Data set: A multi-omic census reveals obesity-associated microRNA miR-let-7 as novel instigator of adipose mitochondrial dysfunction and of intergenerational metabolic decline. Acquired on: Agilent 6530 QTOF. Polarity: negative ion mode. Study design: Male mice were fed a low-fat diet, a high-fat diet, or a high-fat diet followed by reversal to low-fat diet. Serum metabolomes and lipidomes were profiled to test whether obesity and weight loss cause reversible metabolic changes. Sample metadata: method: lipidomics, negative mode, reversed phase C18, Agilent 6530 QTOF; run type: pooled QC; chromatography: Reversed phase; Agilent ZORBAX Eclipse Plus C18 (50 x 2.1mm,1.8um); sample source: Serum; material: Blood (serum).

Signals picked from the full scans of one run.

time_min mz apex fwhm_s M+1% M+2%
12.49 554.010 1.0e3 12 - -
12.49 806.996 1.0e3 50 - -
12.50 113.071 1.6e3 2 - -
12.50 684.979 1.4e3 61 - -
12.50 693.005 9.6e2 12 - -
12.51 283.034 1.6e3 4 - -
12.51 785.007 1.4e3 16 - -
12.51 59.098 1.3e3 2 - -
12.51 390.002 1.5e3 17 - -
12.51 365.032 1.4e3 6 - -
12.51 487.304 9.1e2 3 - -
12.52 383.173 1.4e3 5 - -
12.52 288.013 1.7e3 3 - -
12.52 256.238 1.2e3 13 - -
12.53 365.028 1.1e3 1 - -
12.53 225.993 9.5e2 4 - -
12.53 311.171 9.8e2 2 - -
12.54 472.009 1.1e3 6 - -
12.54 307.998 9.2e2 3 - -
12.54 686.994 9.7e2 5 - -
12.55 305.164 2.0e3 4 - -
12.55 553.035 1.1e3 13 - -
12.55 341.108 9.9e2 13 - -
12.55 604.999 1.0e3 10 - -
12.55 400.147 9.7e2 7 - -
12.56 469.206 1.2e3 1 - -
12.56 282.977 1.1e3 4 - -
12.56 101.018 9.2e2 2 - -
12.56 1043.045 9.2e2 31 - -
12.56 473.399 1.2e3 74 - -
12.56 613.002 1.1e3 4 - -
12.56 225.023 1.1e3 3 - -
12.56 635.038 1.0e3 4 - -
12.57 101.000 1.3e3 8 - -
12.57 217.122 1.1e3 10 - -
12.57 240.098 1.2e3 17 - -
12.58 283.034 1.6e3 5 - -
12.58 288.015 1.8e3 3 - -
12.58 867.010 1.0e3 12 - -
12.58 446.204 9.8e2 6 - -
12.59 203.031 9.8e2 9 - -
12.59 321.001 1.8e3 4 - -
12.59 447.025 1.6e3 3 - -
12.59 610.998 1.1e3 2 - -
12.59 833.011 1.2e3 72 - -
12.59 527.445 1.1e3 17 - -
12.60 390.006 1.4e3 3 - -
12.60 225.023 1.0e3 8 - -
12.61 223.141 2.2e3 8 - -
12.61 464.015 2.0e3 143 - -
12.61 387.185 1.7e3 2 - -
12.61 389.030 1.5e3 19 - -
12.61 155.002 1.4e3 4 - -
12.61 240.979 1.2e3 17 - -
12.61 240.096 1.0e3 2 - -
12.62 279.233 1.4e3 13 - -
12.62 613.007 1.2e3 9 - -
12.62 693.006 9.2e2 6 - -
12.63 422.131 1.3e3 22 - -
12.63 375.177 9.6e2 9 - -
12.63 308.000 9.1e2 5 - -
12.64 101.018 1.0e3 3 - -
12.64 59.098 1.3e3 2 - -
12.64 100.998 1.2e3 3 - -
12.64 636.013 1.1e3 30 - -
12.65 390.004 1.4e3 2 - -
12.65 531.007 9.1e2 10 - -
12.65 209.005 1.1e3 27 - -
12.66 356.966 9.2e2 8 - -
12.66 635.032 1.0e3 10 - -
12.67 101.002 1.1e3 1 - -
12.67 155.001 1.5e3 61 - -
12.68 293.178 2.0e3 14 - -
12.68 59.098 1.4e3 2 - -
12.68 785.007 1.3e3 9 - -
12.68 813.014 1.0e3 47 - -
12.68 472.010 9.1e2 1 - -
12.68 447.027 1.4e3 3 - -
12.69 581.033 1.1e3 3 - -
12.69 358.996 1.1e3 1 - -
12.69 642.996 9.1e2 12 - -
12.69 695.011 9.1e2 8 - -
12.69 300.010 1.6e3 54 - -
12.69 446.202 1.0e3 14 - -
12.70 121.031 1.2e3 26 - -
12.70 155.030 1.1e3 5 - -
12.70 511.017 1.0e3 30 - -
12.70 611.016 1.0e3 4 - -
12.71 602.972 1.3e3 4 - -
12.71 159.077 1.3e3 2 - -
12.71 253.029 1.1e3 4 - -
12.71 279.235 1.0e3 3 - -
12.71 867.009 9.9e2 9 - -
12.71 663.034 9.0e2 12 - -
12.71 440.995 1.2e3 13 - -
12.71 724.995 9.4e2 37 - -
12.71 203.029 9.3e2 4 - -
12.71 937.000 9.2e2 19 - -
12.71 271.087 9.1e2 8 - -
12.71 113.100 9.0e2 13 - -
